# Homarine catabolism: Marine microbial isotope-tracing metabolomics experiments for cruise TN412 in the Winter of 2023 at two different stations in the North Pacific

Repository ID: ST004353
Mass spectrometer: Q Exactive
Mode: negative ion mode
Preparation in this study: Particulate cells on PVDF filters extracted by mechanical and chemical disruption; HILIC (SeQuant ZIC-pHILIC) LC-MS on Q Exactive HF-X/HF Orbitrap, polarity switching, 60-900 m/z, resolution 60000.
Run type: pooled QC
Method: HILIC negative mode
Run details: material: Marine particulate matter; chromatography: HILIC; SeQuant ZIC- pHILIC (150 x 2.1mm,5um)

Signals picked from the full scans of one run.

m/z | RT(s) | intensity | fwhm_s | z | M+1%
174.088 | 769 | 4.8e4 | 14 | - | -
318.059 | 769 | 4.5e4 | 7 | - | -
131.034 | 770 | 1.7e5 | 11 | - | -
379.956 | 770 | 4.5e4 | 16 | - | -
165.040 | 770 | 3.9e4 | 11 | - | -
140.965 | 772 | 4.2e4 | 7 | - | -
235.121 | 772 | 3.8e4 | 14 | - | -
118.040 | 772 | 2.5e4 | 9 | - | -
339.037 | 773 | 5.6e4 | 8 | - | -
284.268 | 773 | 3.7e4 | 13 | - | -
92.049 | 775 | 1.5e5 | 142 | - | -
214.080 | 776 | 1.8e5 | 84 | - | -
112.998 | 776 | 8.7e4 | 15 | - | -
113.023 | 776 | 3.7e4 | 17 | - | -
61.998 | 777 | 1.3e5 | 103 | - | -
161.045 | 777 | 1.1e5 | 22 | - | -
212.877 | 777 | 6.0e4 | 21 | - | -
157.011 | 777 | 5.6e4 | 33 | - | -
211.278 | 777 | 4.3e4 | 6 | - | -
226.922 | 777 | 2.8e4 | 11 | - | -
93.020 | 778 | 5.1e4 | 7 | - | -
88.039 | 779 | 1.2e5 | 8 | - | -
259.977 | 779 | 9.4e4 | 10 | - | -
133.026 | 779 | 7.0e4 | 8 | - | -
82.960 | 779 | 5.9e4 | 14 | - | -
299.969 | 779 | 4.9e4 | 12 | - | -
115.003 | 779 | 4.8e4 | 38 | - | -
107.035 | 780 | 2.1e5 | 10 | - | -
132.056 | 780 | 1.2e5 | 20 | - | -
194.004 | 780 | 1.1e5 | 11 | - | -
341.109 | 780 | 6.2e4 | 20 | - | -
228.070 | 780 | 5.0e4 | 36 | - | -
114.019 | 780 | 4.0e4 | 9 | - | -
328.926 | 780 | 3.4e4 | 11 | - | -
154.011 | 780 | 1.9e5 | 9 | - | -
61.027 | 780 | 7.8e4 | 19 | - | -
92.024 | 781 | 9.2e4 | 15 | - | -
86.024 | 781 | 4.9e4 | 28 | - | -
94.029 | 781 | 4.3e4 | 13 | - | -
141.000 | 782 | 1.2e5 | 25 | - | -
310.878 | 782 | 4.3e4 | 13 | - | -
61.004 | 783 | 5.9e4 | 13 | - | -
151.039 | 783 | 5.0e4 | 26 | - | -
109.040 | 784 | 1.8e5 | 9 | - | -
91.029 | 784 | 1.2e5 | 9 | - | -
68.013 | 784 | 1.0e5 | 9 | - | -
72.008 | 784 | 5.6e4 | 13 | - | -
78.958 | 784 | 3.5e4 | 12 | - | -
114.935 | 784 | 2.6e4 | 8 | - | -
214.081 | 785 | 1.9e5 | 21 | - | -
74.993 | 785 | 8.6e4 | 51 | - | -
171.138 | 785 | 4.9e4 | 38 | - | -
159.029 | 786 | 6.6e4 | 22 | - | -
283.638 | 786 | 5.9e4 | 215 | - | -
148.112 | 786 | 5.5e4 | 88 | - | -
312.012 | 787 | 5.5e4 | 40 | - | -
211.277 | 787 | 4.7e4 | 39 | - | -
134.972 | 787 | 3.3e4 | 7 | - | -
156.942 | 788 | 1.8e5 | 23 | - | -
212.132 | 788 | 5.5e4 | 37 | - | -
123.901 | 788 | 4.9e4 | 27 | - | -
120.971 | 788 | 3.6e4 | 9 | - | -
250.948 | 789 | 4.7e4 | 13 | - | -
61.017 | 790 | 1.1e5 | 32 | - | -
146.965 | 790 | 8.1e4 | 123 | - | -
171.006 | 790 | 6.2e4 | 15 | - | -
167.057 | 790 | 4.2e4 | 19 | - | -
440.861 | 791 | 3.4e4 | 7 | - | -
312.902 | 793 | 4.1e4 | 10 | - | -
65.013 | 794 | 1.0e5 | 16 | - | -
85.028 | 794 | 9.1e4 | 59 | - | -
204.913 | 795 | 6.0e4 | 34 | - | -
377.983 | 795 | 3.6e4 | 15 | - | -
61.027 | 796 | 7.6e4 | 13 | - | -
146.024 | 796 | 4.9e4 | 29 | - | -
212.132 | 797 | 5.2e4 | 107 | - | -
184.937 | 797 | 4.4e4 | 29 | - | -
145.051 | 797 | 4.0e4 | 14 | - | -
129.018 | 798 | 5.6e4 | 22 | - | -
226.923 | 799 | 3.8e4 | 16 | - | -
323.029 | 800 | 4.7e4 | 7 | - | -
283.629 | 800 | 4.1e4 | 16 | - | -
93.017 | 800 | 2.4e4 | 6 | - | -
157.123 | 801 | 1.4e5 | 216 | - | -
165.019 | 801 | 1.1e5 | 13 | - | -
61.036 | 801 | 8.8e4 | 70 | - | -
134.972 | 801 | 3.7e4 | 7 | - | -
109.040 | 802 | 1.1e5 | 11 | - | -
246.930 | 802 | 7.8e4 | 67 | - | -
132.056 | 802 | 7.1e4 | 9 | - | -
199.170 | 802 | 3.8e4 | 5 | - | -
81.045 | 802 | 3.8e4 | 7 | - | -
151.039 | 803 | 5.0e4 | 41 | - | -
74.024 | 803 | 3.6e4 | 8 | - | -
144.975 | 804 | 1.8e5 | 4 | - | -
78.918 | 804 | 1.4e5 | 5 | - | -
61.027 | 804 | 9.4e4 | 10 | - | -
184.967 | 804 | 6.3e4 | 9 | - | -
96.959 | 804 | 5.1e4 | 10 | - | -
96.987 | 804 | 4.7e4 | 10 | - | -
113.023 | 804 | 3.0e4 | 8 | - | -
82.960 | 805 | 3.0e4 | 11 | - | -
89.023 | 806 | 1.6e5 | 9 | - | -
205.159 | 807 | 1.1e5 | 217 | - | -
99.044 | 807 | 2.7e4 | 7 | - | -
154.995 | 808 | 1.3e5 | 10 | - | -
214.080 | 809 | 1.7e5 | 43 | - | -
310.878 | 809 | 5.0e4 | 64 | - | -
235.121 | 809 | 4.6e4 | 117 | - | -
167.997 | 811 | 3.9e4 | 7 | - | -
61.006 | 811 | 3.7e4 | 14 | - | -
406.903 | 811 | 3.7e4 | 16 | - | -
101.023 | 812 | 1.0e5 | 46 | - | -
143.071 | 812 | 3.7e4 | 11 | - | -
115.003 | 813 | 3.7e4 | 12 | - | -
101.023 | 815 | 1.0e5 | 19 | - | -
74.993 | 815 | 8.3e4 | 34 | - | -
86.024 | 815 | 5.9e4 | 22 | - | -
159.029 | 815 | 5.0e4 | 10 | - | -
284.268 | 815 | 4.7e4 | 44 | - | -
74.024 | 815 | 4.4e4 | 7 | - | -
145.013 | 816 | 1.1e5 | 10 | - | -
212.877 | 816 | 4.1e4 | 23 | - | -
78.958 | 816 | 4.1e4 | 8 | - | -
61.004 | 817 | 5.8e4 | 24 | - | -
196.935 | 817 | 4.7e4 | 28 | - | -
339.904 | 817 | 2.6e4 | 6 | - | -
177.040 | 818 | 1.5e5 | 12 | - | -
134.972 | 818 | 3.4e4 | 7 | - | -
101.980 | 818 | 3.0e4 | 6 | - | -
107.035 | 819 | 1.5e5 | 7 | - | -
109.040 | 819 | 1.3e5 | 4 | - | -
157.011 | 820 | 3.3e4 | 20 | - | -
161.008 | 821 | 4.1e4 | 6 | - | -
96.987 | 821 | 3.0e4 | 12 | - | -
328.925 | 823 | 4.3e4 | 33 | - | -
168.050 | 823 | 2.7e4 | 13 | - | -
87.019 | 825 | 2.8e4 | 5 | - | -
135.970 | 826 | 3.3e4 | 9 | - | -
434.843 | 827 | 5.6e4 | 43 | - | -
199.170 | 827 | 4.2e4 | 21 | - | -
186.933 | 827 | 2.8e4 | 7 | - | -
168.049 | 829 | 2.3e4 | 6 | - | -
154.959 | 830 | 2.7e4 | 7 | - | -
61.017 | 831 | 6.4e4 | 27 | - | -
283.629 | 831 | 4.1e4 | 8 | - | -
400.868 | 832 | 2.1e5 | 4 | - | -
131.034 | 832 | 9.0e4 | 9 | - | -
440.861 | 832 | 6.2e4 | 18 | - | -
167.057 | 832 | 3.3e4 | 27 | - | -
132.056 | 833 | 8.9e4 | 7 | - | -
272.019 | 834 | 2.8e4 | 9 | - | -
212.017 | 836 | 5.3e4 | 67 | - | -
163.024 | 836 | 3.7e4 | 11 | - | -
112.998 | 837 | 3.3e4 | 6 | - | -
406.903 | 838 | 3.0e4 | 9 | - | -
61.004 | 839 | 6.5e4 | 29 | - | -
339.904 | 839 | 3.3e4 | 17 | - | -
161.045 | 840 | 6.4e4 | 9 | - | -
115.003 | 841 | 1.4e5 | 9 | - | -
114.935 | 841 | 3.3e4 | 14 | - | -
194.952 | 841 | 2.8e4 | 8 | - | -
137.027 | 841 | 1.0e5 | 7 | - | -
141.001 | 841 | 1.0e5 | 47 | - | -
72.008 | 841 | 3.4e4 | 8 | - | -
350.870 | 841 | 3.1e4 | 9 | - | -
226.918 | 843 | 3.8e4 | 17 | - | -
314.886 | 843 | 3.4e4 | 21 | - | -
151.039 | 843 | 2.9e4 | 6 | - | -
135.970 | 844 | 4.3e4 | 13 | - | -
376.861 | 844 | 3.3e4 | 7 | - | -
288.887 | 846 | 4.2e4 | 14 | - | -
199.170 | 847 | 4.3e4 | 57 | - | -
99.044 | 847 | 3.6e4 | 20 | - | -
83.024 | 849 | 1.7e5 | 5 | - | -
107.035 | 849 | 1.3e5 | 6 | - | -
109.040 | 849 | 1.1e5 | 4 | - | -
61.027 | 849 | 6.3e4 | 13 | - | -
92.024 | 849 | 4.5e4 | 21 | - | -
74.024 | 849 | 4.5e4 | 11 | - | -
78.958 | 850 | 4.6e4 | 12 | - | -
167.057 | 850 | 3.6e4 | 7 | - | -
74.993 | 851 | 7.3e4 | 19 | - | -
140.965 | 851 | 6.1e4 | 49 | - | -
95.975 | 851 | 3.3e4 | 26 | - | -
181.014 | 852 | 5.3e4 | 7 | - | -
283.629 | 852 | 4.1e4 | 11 | - | -
214.080 | 853 | 1.7e5 | 20 | - | -
289.033 | 853 | 6.9e4 | 17 | - | -
157.011 | 853 | 5.0e4 | 8 | - | -
151.039 | 853 | 4.3e4 | 18 | - | -
109.941 | 853 | 2.7e4 | 8 | - | -
222.915 | 854 | 2.1e5 | 124 | - | -
244.906 | 855 | 5.9e4 | 25 | - | -
254.919 | 855 | 5.2e4 | 65 | - | -
262.908 | 855 | 1.4e5 | 89 | - | -
284.268 | 855 | 3.8e4 | 28 | - | -
61.005 | 856 | 5.3e4 | 6 | - | -
339.904 | 856 | 3.1e4 | 13 | - | -
118.941 | 856 | 3.0e4 | 25 | - | -
328.925 | 858 | 5.2e4 | 16 | - | -
131.034 | 858 | 5.0e4 | 11 | - | -
290.902 | 858 | 4.0e4 | 8 | - | -
196.935 | 859 | 4.4e4 | 27 | - | -
146.024 | 859 | 3.7e4 | 9 | - | -
406.903 | 859 | 2.8e4 | 7 | - | -
80.011 | 860 | 1.8e5 | 4 | - | -
268.925 | 860 | 9.9e4 | 5 | - | -
80.916 | 860 | 9.3e4 | 4 | - | -
394.851 | 860 | 7.9e4 | 40 | - | -
96.987 | 860 | 4.4e4 | 22 | - | -
154.959 | 862 | 4.5e4 | 26 | - | -
99.044 | 862 | 3.3e4 | 9 | - | -
256.236 | 863 | 6.2e4 | 112 | - | -
168.050 | 863 | 3.5e4 | 7 | - | -
204.913 | 864 | 7.0e4 | 30 | - | -
440.861 | 865 | 1.6e5 | 4 | - | -
506.832 | 865 | 1.0e5 | 5 | - | -
144.975 | 865 | 9.5e4 | 7 | - | -
291.895 | 865 | 6.4e4 | 15 | - | -
61.027 | 866 | 5.9e4 | 13 | - | -
283.629 | 867 | 4.3e4 | 9 | - | -
167.057 | 867 | 3.8e4 | 15 | - | -
339.904 | 869 | 3.1e4 | 5 | - | -
120.056 | 869 | 2.9e4 | 9 | - | -
328.880 | 870 | 1.2e5 | 109 | - | -
314.886 | 870 | 4.2e4 | 28 | - | -
96.987 | 871 | 4.8e4 | 9 | - | -
72.008 | 871 | 3.8e4 | 8 | - | -
135.970 | 871 | 3.6e4 | 17 | - | -
118.040 | 871 | 3.5e4 | 9 | - | -
228.070 | 871 | 3.1e4 | 10 | - | -
86.024 | 872 | 4.1e4 | 13 | - | -
137.940 | 874 | 1.3e5 | 99 | - | -
312.012 | 874 | 5.5e4 | 37 | - | -
146.024 | 874 | 3.9e4 | 6 | - | -
184.967 | 874 | 3.2e4 | 27 | - | -
61.027 | 875 | 6.4e4 | 12 | - | -
214.080 | 876 | 1.6e5 | 36 | - | -
61.004 | 876 | 7.3e4 | 11 | - | -
206.046 | 877 | 4.2e4 | 73 | - | -
180.958 | 878 | 9.3e4 | 84 | - | -
272.019 | 878 | 3.6e4 | 22 | - | -
290.902 | 878 | 3.2e4 | 9 | - | -
239.140 | 878 | 2.7e4 | 9 | - | -
116.928 | 879 | 1.2e5 | 76 | - | -
312.902 | 879 | 3.7e4 | 12 | - | -
184.938 | 880 | 6.1e4 | 35 | - | -
118.008 | 880 | 5.9e4 | 49 | - | -
256.891 | 880 | 2.5e4 | 11 | - | -
288.887 | 881 | 4.4e4 | 22 | - | -
250.948 | 882 | 5.8e4 | 18 | - | -
61.027 | 882 | 5.1e4 | 10 | - | -
194.952 | 882 | 4.1e4 | 42 | - | -
212.877 | 882 | 3.9e4 | 48 | - | -
312.012 | 882 | 2.9e4 | 13 | - | -
259.023 | 882 | 2.7e4 | 8 | - | -
354.878 | 882 | 2.5e4 | 11 | - | -
328.925 | 883 | 5.4e4 | 27 | - | -
151.039 | 883 | 3.2e4 | 22 | - | -
149.008 | 884 | 1.3e5 | 10 | - | -
228.070 | 884 | 3.4e4 | 8 | - | -
268.925 | 885 | 5.1e4 | 15 | - | -
196.935 | 887 | 3.8e4 | 17 | - | -
172.970 | 888 | 4.7e4 | 63 | - | -
148.112 | 888 | 4.7e4 | 18 | - | -
146.024 | 888 | 4.6e4 | 16 | - | -
61.004 | 888 | 5.8e4 | 7 | - | -
310.878 | 888 | 5.7e4 | 19 | - | -
200.957 | 888 | 3.6e4 | 7 | - | -
112.998 | 888 | 3.3e4 | 6 | - | -
223.046 | 890 | 9.0e4 | 8 | - | -
120.971 | 890 | 6.4e4 | 40 | - | -
206.046 | 890 | 3.0e4 | 8 | - | -
350.870 | 891 | 4.1e4 | 8 | - | -
61.017 | 892 | 9.5e4 | 7 | - | -
154.959 | 892 | 4.5e4 | 28 | - | -
115.003 | 892 | 3.0e4 | 17 | - | -
137.940 | 893 | 1.2e5 | 21 | - | -
72.008 | 893 | 3.3e4 | 4 | - | -
65.013 | 895 | 1.2e5 | 5 | - | -
145.051 | 895 | 5.0e4 | 5 | - | -
211.277 | 895 | 3.2e4 | 9 | - | -
83.024 | 896 | 1.8e5 | 6 | - | -
107.035 | 896 | 1.5e5 | 6 | - | -
109.040 | 896 | 1.4e5 | 4 | - | -
91.029 | 896 | 8.5e4 | 9 | - | -
92.024 | 896 | 6.1e4 | 11 | - | -
86.024 | 896 | 6.1e4 | 13 | - | -
283.264 | 916 | 2.0e5 | 20 | - | -
101.023 | 921 | 1.3e5 | 15 | - | -
236.884 | 922 | 1.7e5 | 7 | - | -
152.917 | 923 | 1.4e5 | 15 | - | -
96.712 | 924 | 2.0e5 | 8 | - | -
254.894 | 927 | 1.1e5 | 6 | - | -
98.966 | 927 | 9.9e4 | 9 | - | -
76.969 | 928 | 1.2e5 | 30 | - | -
109.040 | 928 | 9.9e4 | 7 | - | -
83.024 | 929 | 1.6e5 | 7 | - | -
61.036 | 930 | 1.1e5 | 6 | - | -
71.013 | 930 | 6.0e4 | 7 | - | -
249.970 | 931 | 7.6e4 | 30 | - | -
212.877 | 931 | 6.1e4 | 9 | - | -
434.826 | 933 | 1.2e5 | 20 | - | -
412.844 | 933 | 8.5e4 | 18 | - | -
151.039 | 933 | 6.6e4 | 23 | - | -
196.885 | 933 | 5.8e4 | 20 | - | -
470.898 | 934 | 6.1e4 | 8 | - | -
114.935 | 934 | 3.7e4 | 8 | - | -
436.804 | 935 | 6.0e4 | 5 | - | -
61.027 | 937 | 1.0e5 | 19 | - | -
91.029 | 937 | 8.3e4 | 12 | - | -
199.170 | 937 | 6.4e4 | 16 | - | -
154.965 | 938 | 1.3e5 | 9 | - | -
103.998 | 938 | 6.6e4 | 32 | - | -
283.630 | 938 | 5.2e4 | 14 | - | -
612.828 | 938 | 5.1e4 | 7 | - | -
492.880 | 939 | 1.0e5 | 21 | - | -
576.758 | 939 | 7.6e4 | 25 | - | -
61.004 | 939 | 5.8e4 | 19 | - | -
157.011 | 939 | 4.8e4 | 12 | - | -
78.918 | 939 | 4.3e4 | 7 | - | -
103.039 | 939 | 3.1e4 | 9 | - | -
218.885 | 940 | 6.8e4 | 33 | - | -
107.035 | 941 | 1.3e5 | 11 | - | -
237.124 | 941 | 7.0e4 | 21 | - | -
338.854 | 942 | 5.4e4 | 25 | - | -
146.024 | 942 | 4.4e4 | 19 | - | -
148.112 | 943 | 5.7e4 | 6 | - | -
352.824 | 943 | 5.5e4 | 14 | - | -
86.024 | 943 | 4.5e4 | 77 | - | -
113.023 | 943 | 3.9e4 | 19 | - | -
129.091 | 944 | 1.2e5 | 24 | - | -
173.008 | 944 | 5.3e4 | 9 | - | -
171.138 | 944 | 5.1e4 | 9 | - | -
184.976 | 944 | 3.9e4 | 14 | - | -
189.040 | 944 | 3.7e4 | 7 | - | -
456.808 | 945 | 1.3e5 | 29 | - | -
98.966 | 945 | 9.9e4 | 14 | - | -
61.017 | 945 | 9.8e4 | 4 | - | -
232.883 | 948 | 5.0e4 | 17 | - | -
124.054 | 948 | 2.5e4 | 34 | - | -
232.874 | 949 | 7.1e4 | 23 | - | -
102.055 | 950 | 2.5e4 | 9 | - | -
478.790 | 951 | 4.7e4 | 37 | - | -
212.877 | 952 | 4.1e4 | 30 | - | -
115.003 | 952 | 2.6e4 | 6 | - | -
199.170 | 953 | 4.0e4 | 7 | - | -
308.048 | 953 | 3.8e4 | 5 | - | -
157.086 | 953 | 3.1e4 | 9 | - | -
238.879 | 954 | 2.5e4 | 6 | - | -
107.035 | 954 | 8.4e4 | 7 | - | -
61.027 | 954 | 7.1e4 | 25 | - | -
99.044 | 954 | 3.7e4 | 10 | - | -
114.935 | 955 | 2.7e4 | 6 | - | -
95.951 | 956 | 5.6e4 | 30 | - | -
194.906 | 956 | 3.9e4 | 10 | - | -
222.915 | 957 | 4.0e4 | 5 | - | -
134.915 | 958 | 3.3e4 | 36 | - | -
121.028 | 959 | 1.6e5 | 46 | - | -
380.823 | 959 | 6.5e4 | 28 | - | -
136.939 | 959 | 5.3e4 | 50 | - | -
112.998 | 959 | 2.7e4 | 8 | - | -
358.841 | 960 | 9.5e4 | 33 | - | -
254.857 | 960 | 6.0e4 | 33 | - | -
147.008 | 960 | 5.2e4 | 7 | - | -
165.019 | 961 | 1.3e5 | 12 | - | -
143.070 | 961 | 3.6e4 | 13 | - | -
115.003 | 962 | 3.7e4 | 45 | - | -
374.806 | 963 | 3.7e4 | 18 | - | -
180.942 | 963 | 2.6e4 | 11 | - | -
238.891 | 964 | 1.7e5 | 42 | - | -
100.984 | 964 | 1.1e5 | 39 | - | -
149.008 | 964 | 4.2e4 | 21 | - | -
191.019 | 965 | 1.8e5 | 21 | - | -
117.018 | 965 | 1.8e5 | 11 | - | -
71.013 | 965 | 4.9e4 | 33 | - | -
120.937 | 965 | 4.5e4 | 54 | - | -
74.024 | 965 | 4.0e4 | 18 | - | -
205.035 | 965 | 3.7e4 | 15 | - | -
260.873 | 966 | 1.1e5 | 39 | - | -
360.820 | 966 | 3.3e4 | 9 | - | -
112.998 | 966 | 2.8e4 | 7 | - | -
161.008 | 967 | 4.6e4 | 10 | - | -
174.908 | 967 | 2.8e4 | 7 | - | -
172.007 | 967 | 2.4e4 | 9 | - | -
117.091 | 968 | 8.9e4 | 14 | - | -
294.849 | 968 | 4.3e4 | 32 | - | -
234.917 | 968 | 4.1e4 | 25 | - | -
157.011 | 968 | 3.5e4 | 9 | - | -
402.805 | 968 | 3.4e4 | 20 | - | -
352.824 | 968 | 3.1e4 | 8 | - | -
61.017 | 969 | 9.5e4 | 19 | - | -
78.918 | 969 | 4.7e4 | 35 | - | -
226.911 | 969 | 3.3e4 | 15 | - | -
72.008 | 969 | 2.9e4 | 11 | - | -
283.629 | 970 | 4.1e4 | 17 | - | -
194.905 | 971 | 3.0e4 | 4 | - | -
68.013 | 972 | 5.2e4 | 9 | - | -
146.024 | 972 | 4.0e4 | 32 | - | -
